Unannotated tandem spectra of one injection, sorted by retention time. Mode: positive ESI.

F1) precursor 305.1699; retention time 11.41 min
[113.108,24.2] [122.094,15.3] [129.982,20.4] [151.146,16.5] [158.977,22.5] [188.774,18.2] [213.243,17.4] [231.084,17.4] [239.926,17.8] [248.008,14.8] [258.221,22.0] [289.150,16.1] [298.174,19.9] [302.131,20.4] [303.102,100.0] [303.201,18.2]

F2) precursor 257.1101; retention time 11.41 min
[161.975,72.7] [165.084,78.8] [168.094,97.0] [171.112,86.4] [177.116,83.3] [187.056,53.0] [239.150,86.4] [240.040,74.3] [255.146,68.2] [255.200,100.0] [255.222,62.1]

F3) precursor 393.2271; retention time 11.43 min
[120.982,47.3] [144.033,48.4] [145.083,44.1] [151.090,62.4] [158.966,48.4] [188.971,62.4] [231.024,69.9] [259.996,50.5] [265.961,38.7] [280.265,51.6] [283.036,44.1] [313.161,41.9] [319.289,69.9] [324.665,43.0] [327.201,38.7] [345.290,45.2] [349.272,59.1] [356.019,71.0] [373.119,51.6] [390.175,39.8] [390.341,47.3] [391.194,100.0]

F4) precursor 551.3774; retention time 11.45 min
[123.096,23.3] [265.967,22.8] [268.299,25.2] [269.306,25.7] [277.053,26.2] [283.186,30.1] [284.296,41.8] [298.178,27.2] [339.209,28.1] [347.148,25.2] [347.938,27.2] [397.238,26.7] [420.198,23.3] [420.875,21.9] [428.332,22.8] [434.099,22.8] [442.307,21.9] [465.250,23.8] [481.263,100.0] [483.255,25.2] [485.239,28.1] [509.394,21.9] [513.498,23.3] [531.294,21.4] [548.066,22.3] [548.350,25.2] [549.185,26.7] [549.364,25.7]

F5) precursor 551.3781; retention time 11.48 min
[123.109,51.6] [167.060,56.0] [173.069,45.1] [200.955,51.6] [243.937,56.0] [255.841,45.1] [268.305,47.3] [271.144,50.5] [284.292,56.0] [287.140,51.6] [311.216,67.0] [349.178,48.3] [349.936,64.8] [356.367,50.5] [379.156,48.3] [423.236,54.9] [425.220,68.1] [472.460,58.2] [481.265,100.0] [481.332,46.1] [482.259,93.4] [485.356,85.7] [503.245,49.4] [507.195,48.3] [508.505,74.7] [528.875,60.4] [549.337,80.2] [549.533,48.3]

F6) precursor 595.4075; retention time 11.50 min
[173.077,24.2] [184.120,26.3] [215.088,33.0] [217.109,24.8] [227.121,28.3] [254.894,22.2] [280.221,26.3] [288.146,26.3] [302.241,23.2] [307.186,22.2] [309.156,24.2] [354.893,23.7] [393.913,26.8] [426.932,24.8] [444.376,25.8] [467.238,25.2] [499.269,27.8] [508.263,23.7] [525.288,100.0] [526.286,38.7] [528.843,25.8] [529.873,21.7] [530.372,24.2] [548.522,22.7] [592.396,29.4] [593.331,30.4] [593.365,38.7] [593.399,27.8]

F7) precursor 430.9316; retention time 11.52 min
[109.102,4.9] [118.940,5.1] [133.083,7.9] [137.099,7.2] [149.097,5.3] [150.103,4.8] [158.963,7.3] [163.111,11.2] [165.090,25.3] [166.092,8.5] [191.103,8.2] [205.128,5.0] [226.951,77.0] [229.165,5.3] [316.047,4.7] [344.887,4.8] [351.924,5.2] [361.176,5.7] [362.923,6.0] [368.270,5.2] [397.222,5.1] [397.266,4.7] [411.353,5.1] [415.801,4.7] [428.740,4.7] [429.170,10.4] [429.315,20.8] [429.371,100.0]

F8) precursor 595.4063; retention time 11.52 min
[173.076,54.0] [201.071,44.0] [214.109,54.0] [253.895,64.0] [255.063,55.0] [265.957,44.0] [271.148,46.0] [296.202,57.0] [306.138,47.0] [311.291,44.0] [339.301,46.0] [340.288,48.0] [379.301,52.0] [457.294,45.0] [458.938,58.0] [525.288,79.0] [526.283,72.0] [526.335,59.0] [527.258,63.0] [528.298,51.0] [547.298,56.0] [583.415,52.0] [593.250,50.0] [593.305,86.0] [593.371,100.0] [593.442,48.0] [593.520,77.1] [593.569,61.0]

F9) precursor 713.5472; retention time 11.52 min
[125.002,12.3] [175.204,14.9] [240.910,14.0] [259.072,12.8] [265.066,12.3] [267.188,11.4] [271.079,10.9] [323.121,11.2] [340.354,10.7] [355.264,11.4] [363.168,14.9] [430.905,11.6] [444.864,14.0] [468.293,13.3] [469.922,12.3] [479.327,10.7] [557.421,15.1] [574.540,10.5] [578.007,10.5] [629.295,11.2] [629.565,12.1] [642.489,11.6] [643.526,100.0] [644.534,79.7] [665.639,10.5] [705.035,14.2] [711.426,40.2] [711.535,16.7]

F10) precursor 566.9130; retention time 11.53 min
[136.113,19.4] [158.964,100.0] [171.099,23.8] [171.219,20.7] [184.888,22.9] [226.952,63.0] [237.065,20.3] [253.138,23.8] [265.163,19.4] [280.045,21.1] [287.245,23.8] [294.939,36.6] [362.923,84.6] [379.293,20.3] [380.293,22.0] [427.274,20.3] [430.911,32.2] [431.911,41.8] [452.072,24.2] [478.248,19.4] [497.229,19.8] [498.893,34.4] [522.519,39.6] [548.342,20.3] [548.514,19.4] [564.635,22.9] [565.221,45.4] [565.361,72.7]

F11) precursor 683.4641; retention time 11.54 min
[101.860,45.0] [226.948,51.0] [243.939,63.0] [263.139,47.0] [264.128,45.0] [277.965,54.0] [344.773,62.0] [346.211,66.0] [348.295,46.0] [375.190,57.0] [379.375,49.0] [412.970,68.0] [480.361,57.0] [493.230,45.0] [506.525,48.0] [546.824,46.0] [547.927,49.0] [613.344,100.0] [614.350,49.0] [617.521,65.0] [625.504,51.0] [636.629,60.0] [637.532,65.0] [638.905,45.0] [679.416,53.0] [680.499,55.0] [681.408,76.0] [681.488,68.0]

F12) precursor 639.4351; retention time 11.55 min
[122.101,82.1] [133.090,37.9] [143.082,35.0] [169.979,38.6] [220.943,33.6] [233.109,37.1] [271.154,32.9] [283.167,41.4] [295.204,38.6] [305.179,40.7] [311.293,35.7] [325.199,37.9] [339.285,62.1] [432.952,37.9] [447.200,40.7] [460.423,35.0] [460.739,37.1] [470.294,42.8] [505.286,40.0] [537.615,35.0] [539.300,38.6] [543.118,33.6] [567.609,35.7] [569.303,58.5] [574.515,41.4] [603.531,43.6] [637.388,100.0] [637.479,43.6]

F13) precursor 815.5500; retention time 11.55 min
[121.105,24.5] [146.982,34.9] [147.985,24.5] [158.961,41.5] [173.077,25.0] [183.985,31.1] [184.074,100.0] [185.078,25.9] [219.915,26.4] [253.176,28.3] [270.971,24.0] [459.245,27.8] [500.832,30.2] [504.231,25.5] [532.433,27.4] [611.487,24.0] [635.538,45.3] [643.529,30.7] [743.610,26.4] [749.481,23.1] [750.320,24.0] [808.558,23.6] [810.551,26.9] [811.566,28.8] [811.722,26.9] [812.398,24.0] [812.617,36.8] [813.630,29.2]

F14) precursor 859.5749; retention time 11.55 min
[109.101,58.2] [133.097,53.9] [135.117,57.1] [243.933,74.7] [245.072,56.1] [301.191,68.1] [362.929,51.6] [440.231,71.4] [441.297,52.7] [442.316,56.1] [461.204,54.9] [467.313,71.4] [505.317,59.3] [565.516,54.9] [568.386,68.1] [683.507,78.0] [733.554,53.9] [743.617,63.7] [770.542,60.4] [781.593,54.9] [791.481,100.0] [792.478,68.1] [821.508,68.1] [837.580,53.9] [838.824,56.1] [855.672,59.3] [857.472,56.1] [857.690,52.7]

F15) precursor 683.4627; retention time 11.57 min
[159.044,50.0] [205.120,50.0] [211.046,48.0] [226.948,53.1] [290.987,48.0] [345.076,52.1] [362.933,47.0] [371.887,47.0] [381.140,55.1] [391.148,65.3] [401.210,49.0] [408.145,50.0] [415.043,45.9] [415.181,54.1] [447.903,51.0] [484.302,59.2] [547.955,58.2] [597.308,74.5] [601.561,68.4] [613.350,53.1] [617.420,52.1] [618.542,45.9] [619.532,59.2] [666.410,45.9] [675.718,48.0] [680.461,64.3] [681.512,100.0] [681.616,51.0]

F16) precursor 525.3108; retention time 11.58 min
[137.137,39.5] [141.100,42.9] [175.012,45.4] [177.129,33.6] [248.202,47.1] [254.146,47.9] [256.269,76.5] [257.267,46.2] [265.964,45.4] [266.282,100.0] [275.117,39.5] [341.949,35.3] [347.953,40.3] [349.179,42.0] [355.189,37.8] [359.134,35.3] [382.329,36.2] [423.173,43.7] [438.667,43.7] [439.167,33.6] [439.205,41.2] [452.212,38.7] [456.285,35.3] [505.504,39.5] [522.291,43.7] [522.523,80.7] [523.346,34.5] [523.414,37.8]

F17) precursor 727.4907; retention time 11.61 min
[121.059,24.4] [146.993,28.5] [184.073,100.0] [185.078,26.0] [209.091,21.6] [211.211,23.2] [217.113,22.0] [226.957,45.1] [264.180,26.4] [375.198,20.7] [413.934,21.6] [421.284,22.0] [437.252,19.5] [544.483,21.1] [547.346,19.9] [552.483,19.9] [591.029,19.1] [627.407,23.6] [641.357,21.1] [657.364,28.9] [658.362,19.9] [666.210,22.4] [699.364,22.8] [713.265,24.0] [719.239,22.0] [724.390,19.9] [725.403,22.8] [725.639,25.6]

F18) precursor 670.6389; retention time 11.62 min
[158.965,31.2] [174.003,27.4] [195.859,31.7] [200.945,23.1] [209.037,28.5] [226.950,39.3] [247.201,22.6] [265.955,23.7] [287.229,25.8] [362.939,62.4] [366.204,26.9] [396.922,28.0] [401.944,23.7] [455.319,29.0] [469.925,32.3] [481.264,23.1] [530.810,27.4] [554.364,27.4] [562.540,28.5] [624.734,34.4] [625.335,31.7] [633.391,26.9] [636.574,23.1] [640.450,23.7] [660.201,34.9] [667.404,100.0] [667.479,25.3] [668.399,27.4]

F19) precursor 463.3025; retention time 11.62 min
[127.144,6.0] [149.023,6.8] [153.055,8.4] [156.075,7.1] [157.086,7.2] [158.969,7.8] [188.102,6.5] [226.950,6.9] [259.079,6.6] [272.253,6.3] [294.292,7.5] [350.225,7.8] [376.220,7.2] [382.980,8.0] [392.988,7.7] [393.205,6.5] [393.903,6.9] [415.181,6.0] [419.350,8.2] [424.439,7.1] [432.775,8.0] [440.687,6.8] [452.801,10.2] [458.189,6.5] [460.310,6.2] [461.282,8.2] [461.317,7.2] [463.298,100.0]

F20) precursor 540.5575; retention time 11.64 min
[106.897,12.3] [124.123,12.5] [132.989,11.8] [182.204,13.3] [197.969,13.5] [226.954,29.9] [231.082,14.0] [234.902,12.0] [254.280,12.3] [256.265,25.5] [257.262,13.0] [265.959,13.3] [266.283,32.5] [266.966,21.0] [284.294,63.8] [285.299,20.5] [287.155,12.0] [302.298,27.2] [336.920,19.0] [424.401,17.1] [458.949,36.1] [493.699,14.0] [496.918,12.0] [522.524,100.0] [523.525,62.4] [524.536,13.0] [538.183,12.3] [538.556,14.2]

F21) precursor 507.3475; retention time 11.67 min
[154.055,38.2] [165.015,29.8] [214.117,43.5] [215.090,82.5] [226.961,39.7] [322.192,36.6] [332.258,38.9] [371.184,50.4] [375.247,34.4] [383.224,31.3] [437.235,100.0] [438.247,38.2] [439.233,31.3] [441.774,42.8] [442.298,50.4] [451.218,41.2] [451.260,33.6] [459.219,35.1] [467.239,30.5] [470.297,42.0] [481.254,29.8] [487.366,45.8] [496.824,45.8] [503.324,34.4] [504.277,44.3] [505.157,55.8] [505.231,39.7] [505.300,36.6]

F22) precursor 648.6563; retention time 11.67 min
[150.047,7.5] [197.977,8.5] [210.076,6.5] [226.952,7.9] [242.923,6.8] [252.266,20.4] [254.272,7.1] [264.269,100.0] [265.270,24.8] [282.278,17.3] [283.284,7.1] [337.135,7.1] [344.857,6.7] [377.203,7.8] [391.375,7.2] [430.913,7.8] [557.970,7.2] [558.290,9.2] [581.748,6.5] [598.207,6.7] [610.979,6.5] [630.617,48.1] [631.625,32.3] [632.628,19.1] [633.645,8.3] [645.492,10.8] [645.522,8.0] [646.378,6.8]

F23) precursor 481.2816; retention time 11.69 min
[188.107,37.7] [225.221,29.1] [231.175,32.5] [237.957,25.8] [242.134,29.1] [243.939,25.8] [274.091,28.5] [285.242,31.8] [287.080,31.8] [292.917,29.1] [311.705,35.1] [318.137,30.5] [318.162,32.5] [345.163,36.4] [347.185,27.2] [359.020,39.1] [378.812,29.8] [397.142,39.1] [398.754,35.8] [409.025,33.1] [412.860,29.8] [417.303,27.8] [437.209,29.8] [441.290,100.0] [441.366,33.1] [479.237,51.6] [479.362,29.8] [479.758,25.2]

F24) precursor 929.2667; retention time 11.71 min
[129.989,45.1] [146.983,41.2] [203.826,39.9] [214.954,36.6] [226.952,76.5] [242.940,39.9] [259.082,49.0] [287.008,36.6] [303.114,36.6] [341.023,38.6] [342.015,47.7] [355.072,66.0] [355.126,47.0] [356.063,61.4] [359.064,37.9] [371.100,100.0] [430.682,36.6] [446.118,56.8] [579.132,39.2] [597.512,39.2] [768.591,45.1] [771.646,39.2] [792.481,37.9] [794.597,51.6] [794.678,42.5] [795.503,38.6] [840.501,36.6] [859.578,37.3]

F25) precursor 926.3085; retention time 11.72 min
[223.070,32.0] [226.951,30.4] [227.091,32.0] [243.948,34.0] [245.105,29.9] [264.221,30.4] [297.114,31.4] [298.085,30.4] [301.070,30.9] [343.015,29.9] [355.069,78.9] [357.066,49.0] [359.026,61.9] [371.100,100.0] [372.113,37.1] [429.084,56.7] [430.087,30.4] [445.119,62.9] [447.114,53.6] [503.107,33.0] [519.147,34.0] [520.134,37.6] [549.492,32.5] [791.481,51.0] [859.543,29.9] [922.009,80.9] [923.009,36.1] [924.283,43.8]

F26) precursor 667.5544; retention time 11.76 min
[160.969,87.0] [167.089,59.4] [170.091,63.8] [184.885,69.6] [198.961,75.4] [311.305,58.0] [329.096,63.8] [335.366,63.8] [393.966,62.3] [394.863,85.5] [419.106,92.8] [430.963,59.4] [537.909,62.3] [552.341,59.4] [563.695,65.3] [578.146,78.3] [581.322,63.8] [586.586,60.9] [601.501,100.0] [605.602,62.3] [634.887,81.2] [645.680,78.3] [655.072,65.3] [663.752,63.8] [664.437,68.1] [664.582,63.8] [664.644,59.4] [665.454,97.1]

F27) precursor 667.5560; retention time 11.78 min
[111.117,35.2] [165.015,31.0] [211.098,35.9] [226.950,33.8] [249.118,33.8] [283.265,32.4] [293.070,31.0] [394.083,40.7] [420.866,31.7] [461.199,33.8] [463.218,49.0] [463.835,37.9] [518.844,43.4] [542.264,32.4] [571.658,32.4] [573.567,40.7] [597.411,35.9] [599.302,31.7] [605.626,40.0] [621.404,34.5] [623.762,40.7] [632.387,39.3] [642.398,33.1] [660.940,33.1] [664.440,78.7] [664.586,31.7] [665.324,35.9] [665.446,100.0]

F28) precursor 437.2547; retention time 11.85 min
[123.103,60.9] [129.990,57.9] [173.080,89.8] [217.103,78.2] [224.163,52.2] [266.977,76.8] [267.175,85.5] [280.158,60.9] [308.849,66.6] [327.175,55.1] [327.261,100.0] [341.268,52.2] [351.140,53.6] [368.957,53.6] [370.234,78.2] [409.315,60.9] [429.931,76.8] [434.202,55.1] [434.264,71.0] [435.216,71.0]

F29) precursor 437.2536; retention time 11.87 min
[157.105,48.2] [183.101,63.9] [199.073,63.9] [288.180,73.5] [349.190,48.2] [351.155,48.2] [371.223,62.7] [383.996,59.0] [405.685,50.6] [417.169,71.1] [419.220,74.7] [419.334,42.2] [434.215,49.4] [435.222,100.0] [435.344,48.2] [435.377,44.6]

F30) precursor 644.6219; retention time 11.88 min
[238.910,8.0] [252.269,10.9] [264.269,100.0] [265.701,7.8] [280.965,7.8] [282.278,23.7] [291.129,7.6] [305.992,8.5] [327.953,11.3] [339.180,7.6] [363.145,9.5] [426.058,7.8] [427.077,7.5] [449.205,7.5] [466.676,7.5] [529.311,8.3] [574.497,11.4] [574.535,8.3] [575.542,8.0] [577.519,9.1] [578.519,7.3] [625.378,9.5] [630.619,51.2] [640.412,7.8] [641.414,15.4] [641.579,7.5] [641.804,10.3] [642.530,8.8]

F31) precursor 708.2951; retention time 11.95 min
[184.072,8.2] [271.069,7.7] [299.027,16.1] [315.059,8.3] [399.075,7.1] [433.120,14.0] [463.072,10.7] [595.140,7.7] [611.179,11.5] [611.251,7.6] [615.167,9.1] [643.526,7.5] [644.540,7.9] [651.206,43.0] [652.215,9.8] [653.203,32.3] [667.236,100.0] [668.238,39.2] [668.309,7.3] [669.231,60.8] [670.242,10.3] [672.220,7.4] [685.238,9.2] [687.250,8.8] [704.526,8.6] [705.504,9.0] [706.481,8.8] [706.531,7.9]

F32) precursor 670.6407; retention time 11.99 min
[184.024,27.7] [226.951,33.7] [247.060,28.1] [265.258,24.1] [265.961,60.8] [315.157,31.7] [333.936,26.1] [340.193,24.6] [358.908,29.7] [384.090,25.6] [416.094,29.7] [430.923,31.2] [469.925,43.2] [484.364,28.1] [532.471,47.2] [569.284,28.1] [585.798,27.1] [604.631,26.6] [605.607,25.6] [651.250,32.2] [655.450,32.2] [667.400,100.0] [667.512,47.2] [667.731,25.1] [667.767,36.2] [668.242,31.2] [668.404,51.2] [668.727,28.6]

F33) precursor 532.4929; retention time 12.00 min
[122.097,58.9] [156.075,42.1] [173.083,53.3] [226.951,45.8] [236.239,47.7] [257.008,47.7] [283.171,47.7] [288.150,42.1] [303.160,49.5] [305.144,39.2] [316.827,39.2] [362.937,43.0] [363.149,48.6] [421.681,43.9] [432.163,42.1] [463.280,53.3] [463.382,40.2] [466.681,50.5] [490.782,46.7] [497.828,45.8] [529.276,45.8] [529.310,100.0] [529.453,43.0] [529.811,89.7] [529.843,60.7] [530.261,58.9] [530.403,44.9] [530.860,40.2]

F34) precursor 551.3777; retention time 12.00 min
[136.111,22.9] [186.083,27.4] [210.111,27.9] [229.060,26.4] [254.251,25.9] [264.268,77.1] [265.274,22.9] [282.277,24.4] [289.689,24.4] [330.133,27.9] [381.292,27.9] [391.306,23.9] [407.210,23.9] [425.250,31.8] [463.297,24.4] [465.245,27.4] [481.262,100.0] [481.771,23.9] [491.060,28.4] [492.467,23.4] [504.254,27.4] [516.678,26.4] [534.529,48.8] [540.345,25.4] [548.367,26.9] [548.865,25.4] [549.340,33.3] [549.510,23.4]

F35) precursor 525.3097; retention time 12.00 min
[134.065,63.6] [165.095,62.5] [179.120,62.5] [184.891,54.5] [195.119,54.5] [196.977,51.1] [226.948,58.0] [241.089,73.9] [271.319,60.2] [287.148,55.7] [327.233,59.1] [361.109,100.0] [388.838,47.7] [391.908,55.7] [399.260,55.7] [403.165,47.7] [434.440,55.7] [447.403,48.8] [455.260,52.3] [455.312,46.6] [485.349,52.3] [488.286,72.7] [505.385,52.3] [522.326,67.0] [522.796,58.0] [523.293,59.1] [523.457,61.4] [523.802,59.1]

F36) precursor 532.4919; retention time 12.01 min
[109.080,36.0] [144.003,32.0] [177.118,36.7] [226.950,43.3] [263.120,34.7] [288.147,35.3] [333.162,35.3] [337.805,34.7] [369.191,36.7] [377.139,38.0] [415.250,36.0] [428.864,39.3] [432.915,37.3] [444.319,33.3] [455.816,52.7] [456.441,44.7] [471.300,35.3] [487.315,40.7] [487.366,34.0] [491.333,32.0] [497.291,39.3] [507.063,32.0] [512.417,40.7] [529.225,39.3] [529.325,53.3] [529.817,64.7] [530.312,100.0] [530.822,40.7]

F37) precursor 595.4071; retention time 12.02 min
[129.987,29.7] [155.080,37.8] [158.974,32.4] [171.063,30.4] [178.161,32.4] [233.164,36.5] [259.121,29.7] [266.312,34.5] [310.309,35.8] [408.114,29.1] [450.450,38.5] [502.281,29.7] [508.305,33.8] [512.278,30.4] [513.197,28.4] [525.293,87.2] [526.293,49.3] [529.449,29.1] [529.971,29.1] [534.506,28.4] [556.244,29.7] [592.355,30.4] [592.389,35.1] [592.456,33.8] [593.270,37.2] [593.333,30.4] [593.382,100.0] [593.451,45.3]

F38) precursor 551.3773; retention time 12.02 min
[142.940,26.6] [171.060,25.5] [184.077,24.5] [255.047,22.9] [259.118,44.8] [264.267,60.4] [282.277,22.9] [286.309,27.1] [294.934,22.9] [303.139,29.2] [313.278,26.1] [358.200,30.2] [404.076,29.2] [418.938,34.9] [466.252,26.1] [467.180,26.6] [481.261,100.0] [481.317,28.1] [482.255,28.6] [485.345,22.4] [493.465,23.4] [503.248,30.7] [529.793,31.3] [535.525,46.9] [544.153,26.1] [548.301,29.2] [549.227,55.7] [549.340,24.0]

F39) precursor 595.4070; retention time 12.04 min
[125.109,34.5] [158.968,42.7] [172.933,35.9] [175.006,30.3] [226.945,33.1] [236.236,33.8] [255.066,29.0] [267.286,35.2] [275.123,37.2] [311.287,29.7] [324.328,42.7] [342.721,34.5] [351.170,29.7] [387.238,29.7] [427.270,34.5] [441.062,41.4] [443.317,49.6] [463.278,32.4] [521.304,31.0] [525.289,100.0] [526.294,30.3] [534.523,31.0] [537.061,37.9] [539.221,31.0] [547.955,33.1] [555.352,43.4] [592.400,48.9] [592.896,36.5]

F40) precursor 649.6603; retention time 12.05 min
[148.919,6.3] [202.994,8.3] [207.151,7.0] [226.951,13.7] [232.189,7.1] [243.936,6.7] [252.267,13.4] [253.267,6.6] [263.284,6.3] [264.268,100.0] [265.272,28.3] [266.276,7.2] [267.296,7.3] [282.278,16.0] [283.270,6.4] [353.306,6.6] [354.182,6.9] [375.207,6.3] [446.898,11.8] [612.611,8.8] [628.617,6.3] [630.619,44.4] [631.617,24.9] [632.622,8.7] [645.590,6.6] [646.527,6.6] [647.354,7.3] [647.428,8.7]

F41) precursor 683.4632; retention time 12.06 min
[158.970,68.5] [216.916,59.6] [223.062,58.4] [242.924,55.1] [247.209,56.2] [249.181,59.6] [268.295,60.7] [354.885,56.2] [381.291,64.1] [407.193,56.2] [409.267,75.3] [419.219,53.9] [438.279,59.6] [481.669,59.6] [481.892,62.9] [493.375,53.9] [502.320,51.7] [515.226,60.7] [525.815,56.2] [542.992,59.6] [579.342,51.7] [613.514,100.0] [614.357,87.6] [615.312,69.7] [649.908,57.3] [680.501,95.5] [680.669,53.9] [681.377,66.3]

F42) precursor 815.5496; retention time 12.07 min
[100.123,56.1] [122.092,50.5] [146.979,51.4] [184.071,55.1] [233.151,50.5] [247.241,43.9] [252.176,54.2] [270.974,78.5] [285.014,46.7] [339.292,45.8] [362.936,51.4] [442.253,59.8] [459.249,61.7] [461.195,49.5] [463.221,91.6] [479.204,53.3] [481.215,47.7] [482.250,45.8] [525.368,47.7] [538.531,42.1] [587.391,43.0] [644.555,52.3] [721.960,56.1] [771.684,48.6] [790.578,57.0] [793.741,48.6] [813.488,45.8] [813.639,100.0]

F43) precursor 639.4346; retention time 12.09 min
[112.111,60.4] [133.080,62.8] [157.080,67.4] [158.971,66.3] [175.074,51.1] [178.072,52.3] [226.949,52.3] [264.272,61.6] [283.273,62.8] [299.116,54.6] [303.117,79.0] [312.302,61.6] [341.242,51.1] [341.308,53.5] [394.886,52.3] [436.099,54.6] [480.879,52.3] [539.206,53.5] [551.322,54.6] [569.310,100.0] [570.310,52.3] [574.530,66.3] [589.910,72.1] [591.269,55.8] [592.324,55.8] [619.660,67.4] [636.567,58.1] [637.378,89.5]

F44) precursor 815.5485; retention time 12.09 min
[133.984,69.6] [140.969,65.2] [148.986,69.6] [184.071,62.9] [215.126,57.3] [226.950,53.9] [231.096,58.4] [243.128,53.9] [301.170,58.4] [327.239,64.1] [403.311,55.1] [430.921,59.6] [437.225,61.8] [455.313,61.8] [463.219,53.9] [480.231,68.6] [481.227,71.9] [605.518,53.9] [659.605,56.2] [725.449,70.8] [742.340,56.2] [748.924,59.6] [755.494,56.2] [759.535,76.4] [798.585,66.3] [811.649,100.0] [812.536,62.9] [812.608,68.6]

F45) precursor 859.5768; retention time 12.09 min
[146.984,78.3] [147.081,65.1] [209.039,53.0] [215.126,80.7] [221.970,61.5] [226.955,100.0] [280.278,56.6] [311.189,55.4] [313.062,51.8] [359.001,61.5] [362.921,56.6] [367.842,71.1] [413.103,63.9] [441.288,50.6] [498.897,55.4] [515.234,55.4] [556.857,56.6] [559.470,50.6] [581.312,56.6] [590.857,57.8] [611.540,56.6] [702.875,62.7] [768.597,55.4] [793.702,56.6] [794.520,51.8] [794.907,56.6] [856.693,51.8] [857.770,57.8]

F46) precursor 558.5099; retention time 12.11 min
[134.016,83.1] [216.917,90.8] [216.948,87.7] [217.102,73.9] [226.950,70.8] [266.220,73.9] [305.164,66.2] [311.213,63.1] [315.994,70.8] [352.894,58.5] [354.885,69.2] [362.924,63.1] [371.230,84.6] [382.301,64.6] [454.252,86.2] [464.353,69.2] [471.173,61.5] [485.352,84.6] [489.894,63.1] [493.229,78.5] [515.311,83.1] [516.309,66.2] [518.694,78.5] [543.413,69.2] [555.356,86.2] [555.848,70.8] [556.439,100.0] [556.842,95.4]

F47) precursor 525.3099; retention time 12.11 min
[122.096,59.4] [123.096,46.2] [129.986,40.6] [184.069,46.2] [197.113,45.3] [198.047,40.6] [214.112,44.3] [226.948,50.0] [252.963,36.8] [255.937,34.9] [265.960,39.6] [270.322,46.2] [303.841,36.8] [323.990,42.5] [341.172,59.4] [366.164,56.6] [377.373,41.5] [416.348,34.9] [423.368,38.7] [458.434,62.3] [507.424,35.9] [518.336,51.9] [521.426,42.5] [522.607,45.3] [523.226,51.9] [523.283,100.0] [523.326,54.7] [523.445,35.9]

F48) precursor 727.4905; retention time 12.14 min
[158.959,43.4] [166.090,34.9] [184.073,35.6] [195.049,40.3] [226.949,42.6] [227.190,35.6] [265.967,42.6] [268.967,36.4] [312.137,37.2] [412.481,34.1] [516.767,48.8] [523.476,36.4] [533.383,44.2] [543.442,38.8] [590.902,46.5] [591.495,44.2] [591.928,35.6] [592.493,100.0] [601.301,34.1] [605.911,38.8] [642.343,34.1] [657.368,34.1] [658.304,41.1] [684.636,35.6] [685.429,54.3] [724.299,41.9] [724.575,36.4] [724.695,37.2]

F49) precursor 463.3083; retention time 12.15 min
[127.111,34.5] [147.082,42.2] [150.025,42.2] [186.083,53.4] [218.154,37.9] [226.950,100.0] [227.959,44.8] [229.138,46.6] [237.022,58.6] [253.778,38.8] [311.874,45.7] [320.149,52.6] [321.354,34.5] [325.059,37.1] [333.151,44.8] [337.194,39.7] [359.828,38.8] [390.145,81.0] [395.215,35.3] [396.109,38.8] [413.205,55.2] [418.914,39.7] [419.314,34.5] [459.326,36.2] [459.846,42.2] [460.302,35.3] [461.234,35.3] [461.251,34.5]

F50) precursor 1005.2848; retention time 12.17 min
[192.223,12.4] [226.951,30.7] [250.747,12.7] [265.961,12.9] [285.008,12.4] [285.075,15.0] [300.964,13.5] [339.037,13.2] [341.015,12.9] [357.067,12.7] [362.921,14.5] [385.244,15.5] [446.121,13.5] [507.107,14.0] [595.306,14.2] [613.850,12.2] [634.883,14.0] [755.517,14.2] [770.591,12.2] [807.551,13.2] [808.722,16.0] [836.584,14.5] [838.847,14.2] [859.538,12.2] [957.782,13.7] [958.337,14.7] [975.519,13.7] [1003.238,100.0]

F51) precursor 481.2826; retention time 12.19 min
[155.067,27.8] [187.064,43.7] [209.039,26.0] [209.157,29.7] [216.102,32.3] [232.126,26.6] [232.833,27.2] [278.891,27.8] [337.146,39.2] [338.155,24.7] [343.094,32.3] [343.149,25.3] [353.276,25.3] [373.711,25.3] [377.242,24.7] [415.262,41.1] [417.145,35.4] [439.184,32.3] [441.300,100.0] [442.308,56.3] [452.250,38.6] [478.244,29.7] [478.409,25.3] [479.280,29.7] [479.314,28.5] [479.393,34.8] [479.438,34.2] [479.737,26.6]

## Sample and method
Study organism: Homo sapiens
Instrument: maXis
Preparation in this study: Samples extracted with ethyl acetate or methanol; analysed by LC-MS/MS on a maXis qTOF instrument.
Sample: clinical group: cystic fibrosis; extract: methanol
Data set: Lung cysticFibrosis tandemMS
